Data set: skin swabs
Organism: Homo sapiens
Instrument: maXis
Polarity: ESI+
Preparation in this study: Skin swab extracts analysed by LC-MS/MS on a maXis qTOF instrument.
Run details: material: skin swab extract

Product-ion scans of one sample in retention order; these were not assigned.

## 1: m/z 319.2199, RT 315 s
peak_mz | rel_int
149.0975 | 61.1
161.0938 | 55.0
177.1344 | 36.3
229.1950 | 69.8
231.1717 | 45.3
245.2280 | 77.5
255.2128 | 94.7
271.2034 | 60.1
273.2226 | 100.0
301.2228 | 54.3

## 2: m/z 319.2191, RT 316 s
peak_mz | rel_int
111.1168 | 18.7
149.0945 | 19.4
161.1357 | 7.7
231.1770 | 8.8
245.2240 | 11.1
255.2118 | 17.9
273.2224 | 100.0
274.2259 | 23.0
301.2187 | 14.8
317.2026 | 10.9

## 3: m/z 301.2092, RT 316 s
peak_mz | rel_int
93.0675 | 27.3
109.1009 | 41.5
161.1313 | 30.6
173.0923 | 27.9
179.1050 | 28.4
187.1631 | 26.0
205.1190 | 24.9
243.0683 | 25.7
245.1508 | 54.7
255.2100 | 100.0

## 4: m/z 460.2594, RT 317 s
peak_mz | rel_int
89.0598 | 29.5
101.0654 | 32.4
119.0871 | 100.0
120.0799 | 35.6
157.0963 | 34.5
203.0141 | 28.5
251.1993 | 32.0
415.2097 | 30.2
442.3275 | 27.1
443.2751 | 30.2

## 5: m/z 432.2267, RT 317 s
peak_mz | rel_int
119.0823 | 17.6
123.0879 | 16.3
168.0637 | 28.3
228.1213 | 100.0
229.1517 | 17.0
281.1402 | 38.9
297.1848 | 19.5
415.2086 | 35.4
415.2715 | 19.3
416.2749 | 19.3

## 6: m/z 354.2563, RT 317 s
peak_mz | rel_int
107.0852 | 16.0
167.1057 | 100.0
167.1417 | 5.2
168.1095 | 6.3
255.2122 | 9.3
273.2215 | 12.5
307.2238 | 37.9
319.2335 | 10.4
335.2225 | 17.9
337.2251 | 5.9

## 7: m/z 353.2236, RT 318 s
peak_mz | rel_int
107.0857 | 8.3
167.1062 | 100.0
168.1099 | 18.4
273.2227 | 11.1
289.2160 | 5.9
307.2277 | 28.2
308.2291 | 4.5
317.2091 | 3.9
319.2291 | 5.9
335.2221 | 19.6

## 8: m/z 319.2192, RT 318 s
peak_mz | rel_int
151.1083 | 23.0
159.1199 | 20.1
185.1319 | 19.2
245.2359 | 19.0
255.2062 | 41.4
271.2032 | 19.5
273.2257 | 100.0
274.2275 | 34.5
301.2172 | 39.5
303.2291 | 18.5

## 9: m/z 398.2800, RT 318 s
peak_mz | rel_int
119.0869 | 17.0
191.0262 | 16.4
232.1150 | 14.4
312.1689 | 20.9
317.2103 | 17.9
353.2286 | 16.0
357.2022 | 21.6
359.2207 | 93.3
377.9648 | 15.1
398.2841 | 100.0

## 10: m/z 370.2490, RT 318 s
peak_mz | rel_int
91.0552 | 29.9
167.1076 | 100.0
296.1212 | 14.6
307.2248 | 18.2
317.2073 | 35.8
317.2434 | 17.2
335.2238 | 50.2
340.0027 | 18.2
353.2306 | 34.1
353.2620 | 16.9

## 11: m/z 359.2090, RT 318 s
peak_mz | rel_int
243.2152 | 12.8
253.1976 | 16.1
262.1018 | 23.9
270.2429 | 19.4
276.8744 | 13.0
301.2285 | 17.7
321.2616 | 11.6
337.2782 | 13.0
339.2260 | 16.5
357.2176 | 100.0

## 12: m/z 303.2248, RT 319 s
peak_mz | rel_int
109.0996 | 41.1
123.1170 | 23.4
124.1235 | 19.0
147.1198 | 25.8
150.1395 | 20.1
159.1200 | 18.1
257.2277 | 100.0
285.2198 | 72.4
301.1768 | 28.0
301.2124 | 49.2

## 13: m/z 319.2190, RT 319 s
peak_mz | rel_int
105.0672 | 25.2
125.1311 | 30.8
147.1191 | 30.0
195.1168 | 25.5
199.1488 | 27.7
255.2099 | 45.8
256.2118 | 40.5
273.2196 | 100.0
289.2330 | 25.7
301.2133 | 89.8

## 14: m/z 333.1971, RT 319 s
peak_mz | rel_int
113.0812 | 19.3
189.1269 | 24.3
205.1162 | 19.7
220.1431 | 24.1
241.1927 | 18.8
287.1960 | 100.0
287.2326 | 21.5
288.2084 | 23.4
289.2132 | 25.9
315.1965 | 29.5

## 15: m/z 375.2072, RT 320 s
peak_mz | rel_int
173.1115 | 18.8
229.1972 | 16.1
244.2207 | 20.1
270.2506 | 24.1
287.2072 | 27.4
289.2123 | 16.3
308.2086 | 21.4
321.1768 | 18.8
339.1927 | 23.0
375.2093 | 100.0

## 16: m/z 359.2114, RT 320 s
peak_mz | rel_int
200.0059 | 28.6
213.1311 | 23.3
217.1514 | 29.8
240.2310 | 27.3
269.0451 | 20.2
300.1659 | 21.1
303.2304 | 23.0
316.2029 | 22.4
357.2233 | 100.0
357.2756 | 25.2

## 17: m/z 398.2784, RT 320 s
peak_mz | rel_int
175.0918 | 61.0
185.1301 | 61.0
186.1280 | 85.0
207.1429 | 64.0
231.1763 | 87.0
245.9389 | 61.0
356.2079 | 100.0
359.2285 | 59.0
375.2180 | 77.0
379.3095 | 98.0

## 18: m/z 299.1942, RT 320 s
peak_mz | rel_int
155.0836 | 14.7
169.0991 | 5.3
171.1109 | 6.5
211.1469 | 29.5
212.1571 | 9.7
253.1964 | 100.0
254.1928 | 13.1
255.2099 | 7.8
281.1911 | 8.1
284.1745 | 5.8

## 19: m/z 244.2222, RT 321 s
peak_mz | rel_int
157.0072 | 43.4
201.1328 | 49.6
226.2185 | 46.2
227.1694 | 62.2
227.1975 | 100.0
229.2019 | 35.7

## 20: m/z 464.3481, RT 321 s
peak_mz | rel_int
95.0872 | 23.6
159.1342 | 26.0
210.1464 | 26.2
270.2384 | 64.9
271.2432 | 24.0
314.2696 | 88.9
315.2683 | 32.0
358.2972 | 100.0
402.3173 | 30.0
446.3434 | 41.9

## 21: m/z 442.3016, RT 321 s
peak_mz | rel_int
161.1131 | 53.3
219.0613 | 56.3
236.9964 | 54.1
249.1864 | 51.1
266.0944 | 51.1
271.9856 | 52.6
389.3212 | 77.8
397.3114 | 57.8
440.2814 | 55.5
440.3330 | 100.0

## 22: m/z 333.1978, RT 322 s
peak_mz | rel_int
189.1297 | 17.2
226.2144 | 81.9
227.2238 | 21.9
229.1627 | 13.9
241.1898 | 19.2
243.1776 | 24.6
269.1874 | 20.2
287.2028 | 100.0
288.2043 | 24.9
315.1985 | 24.8

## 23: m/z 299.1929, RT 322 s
peak_mz | rel_int
141.0683 | 26.9
155.0928 | 31.2
159.1162 | 48.5
183.1167 | 26.9
199.1452 | 26.9
223.1475 | 31.5
253.1982 | 100.0
255.2003 | 46.6
257.2466 | 28.9
283.1848 | 35.4

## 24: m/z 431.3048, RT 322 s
peak_mz | rel_int
105.0714 | 15.6
161.1334 | 24.1
175.1530 | 23.6
187.1487 | 18.3
228.1240 | 24.5
241.1926 | 13.5
395.2948 | 34.6
413.3031 | 100.0
414.3056 | 17.6
431.3036 | 22.8

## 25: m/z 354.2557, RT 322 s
peak_mz | rel_int
245.2423 | 28.7
271.2150 | 28.2
273.2227 | 69.4
289.2197 | 48.9
308.2305 | 40.8
319.2329 | 64.7
331.2999 | 28.7
335.2223 | 100.0
336.2197 | 29.1
337.2386 | 32.6

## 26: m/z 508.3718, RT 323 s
peak_mz | rel_int
133.0795 | 25.8
302.0526 | 30.4
314.2686 | 56.8
358.2933 | 84.8
402.3198 | 100.0
403.3286 | 55.3
442.1894 | 29.2
446.3542 | 24.8
468.9850 | 34.5
490.3882 | 33.2

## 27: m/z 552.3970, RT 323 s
peak_mz | rel_int
191.1254 | 16.7
270.2390 | 32.6
314.2738 | 27.7
315.2660 | 22.3
358.2940 | 100.0
402.3163 | 59.2
403.3268 | 26.3
446.3547 | 56.2
447.3438 | 30.4
534.3980 | 20.2

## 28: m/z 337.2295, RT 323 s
peak_mz | rel_int
95.0842 | 11.5
193.1219 | 24.6
245.2264 | 20.5
255.2112 | 23.5
273.2218 | 33.1
291.2320 | 43.7
301.2165 | 54.9
302.2186 | 11.8
319.2262 | 100.0
320.2324 | 39.7

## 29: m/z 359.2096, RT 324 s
peak_mz | rel_int
117.0732 | 14.8
135.0779 | 15.2
217.1240 | 15.2
219.0451 | 18.2
220.1586 | 17.8
233.0695 | 15.8
299.2006 | 19.5
301.2148 | 28.2
341.2103 | 17.1
357.2055 | 100.0

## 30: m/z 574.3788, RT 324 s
peak_mz | rel_int
133.0885 | 62.6
163.0860 | 62.6
227.1326 | 74.8
273.2244 | 61.2
289.2175 | 60.6
310.2675 | 78.2
356.1660 | 65.3
357.2032 | 93.2
358.3059 | 100.0
572.3424 | 72.1

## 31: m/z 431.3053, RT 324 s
peak_mz | rel_int
188.1528 | 29.4
209.1242 | 23.8
228.1243 | 100.0
249.1848 | 30.6
270.2097 | 28.0
368.9212 | 22.3
402.3189 | 24.7
413.2531 | 31.6
413.3269 | 30.9
414.3311 | 28.7

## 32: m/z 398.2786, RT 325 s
peak_mz | rel_int
129.0859 | 27.0
217.0479 | 25.3
217.1102 | 25.6
217.1933 | 23.5
308.0862 | 22.6
357.1984 | 22.4
359.2202 | 100.0
373.2141 | 24.5
376.1243 | 25.3
379.3157 | 37.7

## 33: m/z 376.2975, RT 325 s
peak_mz | rel_int
137.1284 | 13.9
176.1359 | 12.2
226.2155 | 100.0
227.2183 | 17.3
231.1260 | 11.9
255.1682 | 10.4
283.1663 | 12.8
333.1075 | 9.8
351.9664 | 10.6
376.3022 | 67.2

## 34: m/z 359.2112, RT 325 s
peak_mz | rel_int
193.0560 | 17.8
196.8849 | 14.2
226.1039 | 20.1
233.0628 | 22.1
251.2189 | 18.3
255.1957 | 14.5
285.1459 | 16.5
295.2004 | 26.2
301.2428 | 19.4
357.2047 | 100.0

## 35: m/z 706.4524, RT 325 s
peak_mz | rel_int
226.0754 | 70.3
268.7683 | 62.0
364.7384 | 59.3
374.2155 | 51.7
375.2031 | 86.9
402.1552 | 61.4
485.0076 | 56.5
588.3263 | 55.2
694.3217 | 49.6
704.3806 | 100.0

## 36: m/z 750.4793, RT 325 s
peak_mz | rel_int
181.1267 | 71.5
287.2188 | 100.0
301.2202 | 67.9
317.1796 | 78.9
412.9608 | 69.7
450.2025 | 72.5
491.4009 | 78.9
565.3656 | 77.1
574.0389 | 74.3
748.4305 | 84.4

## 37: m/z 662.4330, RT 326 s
peak_mz | rel_int
131.1073 | 94.4
207.0349 | 79.9
269.1870 | 77.4
274.1653 | 76.7
325.8973 | 76.7
329.1852 | 74.2
363.2020 | 85.5
605.1033 | 68.6
614.7360 | 100.0
622.0197 | 71.0

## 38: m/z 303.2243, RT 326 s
peak_mz | rel_int
123.1152 | 41.7
133.1010 | 21.3
149.1323 | 24.2
193.1251 | 25.4
201.1628 | 35.6
257.2263 | 100.0
258.2325 | 35.9
285.2179 | 43.9
301.2152 | 63.2
301.2904 | 72.5

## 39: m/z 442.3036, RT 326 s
peak_mz | rel_int
111.1085 | 68.7
113.0373 | 65.2
203.1490 | 84.3
231.0873 | 73.9
233.0913 | 60.9
291.0234 | 63.5
323.2297 | 100.0
326.7054 | 66.1
357.1678 | 63.5
397.3147 | 71.3

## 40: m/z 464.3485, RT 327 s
peak_mz | rel_int
129.0939 | 7.3
131.0682 | 8.5
177.1131 | 9.2
210.0356 | 7.9
226.2163 | 100.0
254.2188 | 8.1
267.0747 | 7.5
430.2633 | 7.0
446.2827 | 6.6
462.1143 | 6.6

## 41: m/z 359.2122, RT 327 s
peak_mz | rel_int
89.0602 | 8.1
173.1319 | 10.6
213.1655 | 7.6
245.1530 | 7.0
256.2150 | 10.7
283.2054 | 6.5
315.2446 | 6.7
341.2094 | 100.0
342.2076 | 29.8
357.2023 | 28.2

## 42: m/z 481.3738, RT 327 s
peak_mz | rel_int
166.0898 | 39.3
172.1200 | 31.7
226.2172 | 92.4
295.1319 | 30.0
339.1328 | 32.4
359.2096 | 33.8
464.3654 | 100.0
472.3044 | 33.8
476.0956 | 33.1
479.3009 | 34.1

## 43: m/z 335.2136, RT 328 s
peak_mz | rel_int
159.1168 | 25.8
243.2063 | 23.1
253.1996 | 35.1
271.2039 | 74.4
273.2209 | 43.0
280.1031 | 20.1
289.2149 | 100.0
299.2038 | 25.4
317.2195 | 65.6
318.2151 | 21.7

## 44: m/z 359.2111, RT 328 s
peak_mz | rel_int
109.0928 | 10.3
129.0206 | 12.5
132.0573 | 10.6
179.1134 | 11.3
299.1601 | 12.5
301.2627 | 12.6
319.2246 | 10.4
341.2115 | 100.0
342.2086 | 13.1
357.2097 | 24.5

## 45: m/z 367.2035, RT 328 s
peak_mz | rel_int
80.9459 | 23.7
95.0858 | 23.0
247.2015 | 26.9
257.1935 | 32.9
258.1895 | 31.8
307.1636 | 25.8
321.2054 | 100.0
322.2121 | 29.0
323.2087 | 27.2
365.3070 | 25.8

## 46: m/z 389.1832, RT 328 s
peak_mz | rel_int
98.9716 | 70.0
133.0884 | 68.2
137.0946 | 100.0
163.0341 | 70.9
267.1202 | 91.8
285.1884 | 66.4
329.1367 | 67.3
347.1545 | 64.6
357.1739 | 53.6
387.2528 | 52.7

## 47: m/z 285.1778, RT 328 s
peak_mz | rel_int
85.0662 | 27.1
145.1010 | 17.5
197.0946 | 32.1
199.0928 | 16.5
215.1566 | 17.7
225.1272 | 57.6
267.1756 | 35.3
268.1553 | 14.3
268.1848 | 21.7
285.1801 | 100.0

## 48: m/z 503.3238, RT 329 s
peak_mz | rel_int
187.1472 | 16.5
189.1635 | 10.6
190.1665 | 7.6
393.3151 | 10.5
394.3188 | 13.4
411.3240 | 42.4
412.3304 | 11.0
439.3197 | 30.2
457.3317 | 100.0
458.3331 | 21.3

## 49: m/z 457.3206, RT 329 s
peak_mz | rel_int
187.1476 | 45.6
189.1625 | 19.5
201.1653 | 23.8
203.1801 | 18.2
209.1476 | 21.6
236.1702 | 16.9
393.3097 | 39.5
411.3226 | 100.0
412.3237 | 31.3
421.3101 | 16.9

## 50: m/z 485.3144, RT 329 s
peak_mz | rel_int
175.1496 | 27.6
187.1474 | 55.0
247.1721 | 43.7
315.2316 | 41.0
411.3306 | 64.9
412.3226 | 36.1
439.3248 | 63.3
457.3321 | 100.0
458.3447 | 32.7
467.3065 | 28.5

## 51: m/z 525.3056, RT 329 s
peak_mz | rel_int
187.1464 | 60.6
193.1106 | 40.1
228.1171 | 38.6
254.2521 | 38.6
321.1783 | 34.7
411.3214 | 59.5
457.3349 | 68.1
481.3290 | 54.0
520.3345 | 41.3
522.5936 | 100.0

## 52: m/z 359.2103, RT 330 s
peak_mz | rel_int
107.0855 | 22.2
132.0982 | 18.5
139.1127 | 21.1
161.1218 | 20.1
173.1268 | 20.8
195.1159 | 21.1
261.1582 | 19.3
314.1896 | 22.9
342.2100 | 17.7
357.2025 | 100.0

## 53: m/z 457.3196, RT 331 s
peak_mz | rel_int
187.1504 | 79.8
194.1626 | 36.3
195.1121 | 36.7
197.1934 | 36.7
360.7202 | 42.3
411.3246 | 63.3
412.3240 | 42.3
413.3240 | 41.2
439.2826 | 35.2
441.3123 | 100.0

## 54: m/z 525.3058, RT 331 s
peak_mz | rel_int
85.0622 | 44.4
228.1134 | 46.4
235.1535 | 46.0
243.2078 | 47.3
481.2911 | 100.0
482.2968 | 40.6
522.3621 | 45.2
522.5884 | 63.2
522.6185 | 69.9
523.6064 | 54.8

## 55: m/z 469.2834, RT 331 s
peak_mz | rel_int
103.0728 | 74.0
173.1314 | 100.0
175.0978 | 70.9
178.0075 | 83.5
287.1984 | 88.2
363.1796 | 66.2
395.2000 | 66.2
425.2673 | 77.2
448.1668 | 65.3
448.2309 | 84.2

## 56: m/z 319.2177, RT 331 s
peak_mz | rel_int
140.1107 | 21.1
152.1185 | 23.1
159.1142 | 20.7
181.1243 | 23.7
255.2089 | 36.8
271.2029 | 35.2
273.2168 | 35.9
301.2252 | 25.9
317.2094 | 100.0
319.2222 | 56.1

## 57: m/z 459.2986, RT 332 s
peak_mz | rel_int
187.1467 | 20.7
225.1632 | 4.5
247.1720 | 4.5
369.2807 | 5.8
377.2799 | 9.2
395.2948 | 29.7
396.2926 | 9.6
397.3137 | 5.3
441.3008 | 100.0
442.3023 | 20.2

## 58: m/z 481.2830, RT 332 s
peak_mz | rel_int
95.0820 | 73.8
133.0850 | 64.4
244.0808 | 64.4
258.9952 | 66.5
307.2210 | 67.1
339.1933 | 64.4
399.1718 | 58.4
437.3069 | 56.4
438.1962 | 59.7
479.3185 | 100.0

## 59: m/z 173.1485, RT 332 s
peak_mz | rel_int
103.0740 | 33.0
156.0968 | 100.0

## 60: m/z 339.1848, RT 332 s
peak_mz | rel_int
167.1405 | 39.9
190.1691 | 26.3
233.0993 | 30.0
306.0929 | 29.7
317.1647 | 36.9
319.2238 | 30.0
321.1918 | 100.0
323.1810 | 42.7
337.0818 | 25.3
337.2039 | 38.9

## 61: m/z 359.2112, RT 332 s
peak_mz | rel_int
169.0013 | 24.9
193.1212 | 37.1
251.0570 | 20.1
291.2321 | 25.1
292.8700 | 28.7
324.2556 | 24.1
347.7060 | 25.1
357.2008 | 100.0
357.2647 | 20.3
359.2152 | 90.3

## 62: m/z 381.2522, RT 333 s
peak_mz | rel_int
173.1814 | 13.4
263.2058 | 12.4
321.1766 | 15.1
337.1805 | 15.8
339.1917 | 100.0
340.1953 | 28.7
341.2038 | 20.2
342.0184 | 10.9
363.3061 | 14.3
365.2857 | 13.7

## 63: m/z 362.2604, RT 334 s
peak_mz | rel_int
157.0991 | 15.0
182.9786 | 17.2
253.1959 | 22.8
257.2259 | 23.9
299.1988 | 26.0
301.2018 | 33.2
303.2321 | 31.9
322.2452 | 16.1
344.2649 | 17.2
362.2652 | 100.0

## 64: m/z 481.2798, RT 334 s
peak_mz | rel_int
87.0421 | 58.4
115.0725 | 69.6
143.1058 | 81.6
199.1132 | 92.8
228.1200 | 80.0
283.1750 | 69.6
317.2167 | 81.6
341.2282 | 100.0
347.1843 | 82.4
479.3738 | 58.4

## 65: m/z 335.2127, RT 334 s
peak_mz | rel_int
145.1027 | 33.9
223.0629 | 24.5
243.2187 | 31.9
253.1939 | 47.0
271.2185 | 37.9
289.2114 | 100.0
317.2062 | 55.6
318.2113 | 37.3
333.1998 | 40.7
333.2406 | 27.3

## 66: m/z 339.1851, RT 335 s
peak_mz | rel_int
99.0810 | 7.5
122.1021 | 8.2
135.1160 | 8.8
179.1413 | 9.6
259.9891 | 9.5
275.2313 | 8.4
303.2295 | 8.6
321.1833 | 100.0
321.2438 | 11.5
322.1934 | 21.7

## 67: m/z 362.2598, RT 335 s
peak_mz | rel_int
217.2012 | 33.1
240.1537 | 34.8
253.1548 | 44.7
255.2070 | 61.6
257.2249 | 76.5
261.9226 | 34.4
299.1742 | 38.1
303.2311 | 100.0
321.2402 | 38.7
360.2249 | 44.4

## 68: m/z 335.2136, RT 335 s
peak_mz | rel_int
201.1679 | 76.1
205.1224 | 37.1
213.1631 | 53.0
249.1474 | 40.8
253.1933 | 72.5
257.1892 | 40.6
259.1705 | 85.3
271.2030 | 100.0
289.2159 | 59.4
317.2164 | 73.3

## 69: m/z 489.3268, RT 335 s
peak_mz | rel_int
205.1532 | 16.7
210.2047 | 18.6
228.1216 | 19.4
243.1437 | 15.7
283.2052 | 22.6
443.3476 | 24.9
469.3700 | 16.5
471.3411 | 17.5
486.3405 | 100.0
487.3300 | 50.4

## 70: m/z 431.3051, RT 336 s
peak_mz | rel_int
89.0615 | 44.9
109.1062 | 32.0
161.1370 | 51.8
177.1636 | 25.2
228.1228 | 32.0
283.1724 | 32.7
413.3050 | 100.0
414.3093 | 64.5
428.7560 | 25.4
431.3004 | 73.4

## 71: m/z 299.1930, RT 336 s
peak_mz | rel_int
111.1171 | 100.0
141.0966 | 44.0
163.0608 | 44.0
171.1201 | 56.0
173.1348 | 70.8
186.1452 | 48.2
206.1206 | 48.8
215.1485 | 44.0
245.1489 | 50.6
255.2089 | 44.0

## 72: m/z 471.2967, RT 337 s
peak_mz | rel_int
121.1384 | 69.1
241.1484 | 73.4
281.0494 | 69.1
305.1576 | 72.7
393.1685 | 81.3
414.2779 | 67.6
418.2417 | 100.0
455.3261 | 78.4
455.3438 | 77.7
464.3138 | 74.1

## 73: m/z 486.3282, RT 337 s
peak_mz | rel_int
95.0815 | 51.7
133.0844 | 48.2
167.0782 | 41.8
229.2271 | 43.3
237.1905 | 45.3
354.0607 | 41.8
366.7482 | 49.7
429.0884 | 44.3
467.3498 | 100.0
484.3761 | 63.1

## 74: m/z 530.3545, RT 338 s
peak_mz | rel_int
89.0611 | 35.4
103.0745 | 59.6
141.1276 | 30.1
315.1374 | 36.7
357.1966 | 36.4
475.3099 | 31.8
495.3013 | 30.5
518.2763 | 29.1
521.8574 | 32.1
528.4121 | 100.0

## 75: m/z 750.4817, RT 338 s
peak_mz | rel_int
87.0429 | 87.4
241.2424 | 75.6
305.1492 | 73.0
312.0487 | 73.9
379.1834 | 72.0
401.1860 | 72.0
414.2094 | 79.2
527.6682 | 80.2
619.0574 | 78.3
636.3679 | 100.0

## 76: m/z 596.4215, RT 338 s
peak_mz | rel_int
167.1121 | 25.3
221.1345 | 26.6
235.2097 | 25.1
272.2062 | 24.1
291.2322 | 25.8
402.3180 | 100.0
403.3225 | 37.5
417.7545 | 32.5
423.1697 | 25.6
446.3470 | 48.2

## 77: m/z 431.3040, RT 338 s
peak_mz | rel_int
181.1234 | 46.8
195.1433 | 100.0
228.1193 | 41.0
229.1228 | 34.4
238.2200 | 32.8
340.2411 | 31.3
371.2370 | 33.7
395.3012 | 64.7
413.2587 | 37.7
414.3222 | 31.3

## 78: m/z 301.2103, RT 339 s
peak_mz | rel_int
123.1160 | 32.4
156.0928 | 22.1
173.1339 | 19.6
183.1183 | 18.9
200.1465 | 24.4
229.1962 | 19.2
231.1431 | 16.7
255.2144 | 100.0
257.2285 | 32.2
285.1868 | 41.0

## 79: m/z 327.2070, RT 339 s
peak_mz | rel_int
176.9682 | 92.2
197.0635 | 100.0
209.0360 | 47.3
221.1552 | 58.3
285.1718 | 41.7
285.2837 | 60.6
302.9070 | 55.1
309.0544 | 44.1
310.1516 | 70.9
325.1801 | 55.9

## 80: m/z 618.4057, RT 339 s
peak_mz | rel_int
131.0758 | 64.8
186.9984 | 68.7
228.1222 | 100.0
331.9684 | 63.3
335.2707 | 78.9
455.9815 | 75.0
498.7699 | 62.5
575.8716 | 79.7
595.2104 | 66.4
601.2794 | 66.4

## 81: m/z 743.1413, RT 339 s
peak_mz | rel_int
149.0243 | 61.1
193.0466 | 100.0
200.1681 | 56.5
275.1749 | 44.4
361.1776 | 47.2
416.3262 | 43.5
437.2779 | 48.6
577.1306 | 89.4
725.1359 | 45.8
741.3791 | 43.5

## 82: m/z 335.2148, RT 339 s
peak_mz | rel_int
147.0783 | 28.6
151.0995 | 32.9
187.1102 | 31.4
202.0663 | 33.9
221.1497 | 49.3
254.1876 | 34.6
271.2048 | 98.9
289.2198 | 52.9
317.2189 | 48.2
319.2224 | 100.0

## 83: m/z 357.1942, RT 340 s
peak_mz | rel_int
258.9196 | 61.7
261.1751 | 62.6
263.2419 | 52.3
314.1900 | 67.3
315.1921 | 64.5
320.2286 | 64.5
339.1783 | 61.7
339.2311 | 70.1
355.1798 | 80.4
355.2236 | 100.0

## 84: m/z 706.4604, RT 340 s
peak_mz | rel_int
129.0962 | 20.3
131.0743 | 20.7
337.2116 | 20.5
458.1508 | 20.0
551.0280 | 21.7
687.4866 | 20.5
703.9632 | 18.1
704.4949 | 27.4
704.8087 | 21.9
706.4702 | 100.0

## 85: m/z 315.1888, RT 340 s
peak_mz | rel_int
171.0794 | 11.3
187.1117 | 100.0
188.1125 | 13.2
199.1166 | 16.1
209.1322 | 7.6
213.1292 | 5.9
227.1437 | 12.0
251.1838 | 7.0
269.1908 | 15.0
296.2325 | 5.5

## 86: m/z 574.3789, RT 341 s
peak_mz | rel_int
185.0449 | 78.0
189.0512 | 100.0
238.2298 | 88.2
261.1277 | 91.6
303.2314 | 85.6
314.2633 | 73.8
353.2344 | 72.1
375.0641 | 76.3
548.7017 | 76.3
572.4451 | 94.9

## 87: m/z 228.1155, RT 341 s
peak_mz | rel_int
163.0773 | 100.0
165.0938 | 85.4
168.1420 | 55.1
169.0479 | 74.2
196.0639 | 97.7

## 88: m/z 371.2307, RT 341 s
peak_mz | rel_int
127.0775 | 34.8
152.1146 | 29.6
187.1099 | 22.5
244.1165 | 28.9
290.2229 | 37.5
329.2030 | 44.7
330.2169 | 27.3
340.1833 | 47.8
353.2126 | 27.3
371.2336 | 100.0

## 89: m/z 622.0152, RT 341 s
peak_mz | rel_int
187.1082 | 42.9
233.1488 | 50.3
307.1931 | 52.7
308.1855 | 69.3
338.1725 | 50.3
349.9798 | 67.8
618.4152 | 81.0
619.3505 | 43.4
619.4292 | 100.0
620.4163 | 83.4

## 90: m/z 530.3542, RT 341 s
peak_mz | rel_int
133.0821 | 59.7
217.1907 | 61.2
273.1447 | 57.4
315.2040 | 100.0
337.1726 | 64.9
362.7288 | 73.1
414.7619 | 65.7
422.2654 | 59.7
527.3104 | 64.2
527.8322 | 59.0

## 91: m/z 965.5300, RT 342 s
peak_mz | rel_int
337.1771 | 100.0
338.1802 | 20.3
339.1855 | 5.2
378.2021 | 5.4
651.3635 | 23.5
652.3698 | 8.9
653.3818 | 3.5

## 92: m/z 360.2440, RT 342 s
peak_mz | rel_int
198.1408 | 44.2
199.1200 | 43.3
225.0684 | 51.9
255.2426 | 65.8
256.2297 | 44.6
315.1987 | 100.0
319.2187 | 48.5
320.2284 | 60.6
343.1781 | 44.2
357.1816 | 43.7

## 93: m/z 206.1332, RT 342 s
peak_mz | rel_int
76.0770 | 68.4
170.1188 | 100.0
171.1222 | 47.6
174.1120 | 21.5
188.1277 | 33.6
188.8659 | 22.1
189.1637 | 30.2
190.0925 | 13.4

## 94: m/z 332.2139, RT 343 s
peak_mz | rel_int
117.0662 | 5.3
187.1131 | 29.0
196.1253 | 4.3
213.1301 | 11.8
214.1384 | 4.1
231.1204 | 4.1
269.1852 | 5.5
287.2099 | 3.7
315.1974 | 100.0
316.1988 | 12.2

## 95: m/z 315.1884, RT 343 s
peak_mz | rel_int
171.0805 | 10.9
187.1108 | 100.0
188.1149 | 10.3
197.1312 | 8.1
209.1342 | 7.8
213.1271 | 18.3
227.1428 | 10.7
253.1931 | 10.7
269.1901 | 11.3
271.2040 | 9.6

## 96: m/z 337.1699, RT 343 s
peak_mz | rel_int
153.0922 | 55.2
174.1351 | 63.6
256.2315 | 44.8
273.2174 | 60.4
275.2362 | 52.1
289.2293 | 45.3
303.2291 | 54.2
317.2102 | 100.0
319.2280 | 55.2
335.2177 | 52.6

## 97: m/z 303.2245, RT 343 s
peak_mz | rel_int
149.1305 | 51.7
159.1190 | 47.5
173.1329 | 60.5
179.1070 | 45.1
193.1184 | 37.4
201.1647 | 43.5
257.2285 | 100.0
258.2258 | 61.8
285.2168 | 62.2
301.2103 | 36.5

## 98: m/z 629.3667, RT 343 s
peak_mz | rel_int
131.0893 | 53.8
133.0887 | 51.4
154.0645 | 29.0
260.0925 | 30.2
315.1968 | 100.0
317.2061 | 72.4
318.2186 | 29.6
367.1744 | 34.8
584.4717 | 27.9
626.4628 | 39.9

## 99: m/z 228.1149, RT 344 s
peak_mz | rel_int
90.9773 | 16.5
184.5956 | 18.1
228.1169 | 100.0

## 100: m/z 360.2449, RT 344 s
peak_mz | rel_int
127.0813 | 78.2
159.1159 | 68.2
254.1886 | 60.9
256.2231 | 100.0
315.2094 | 65.5
317.2252 | 92.8
324.1968 | 64.6
326.0876 | 55.5
344.1825 | 99.1
360.2435 | 55.5
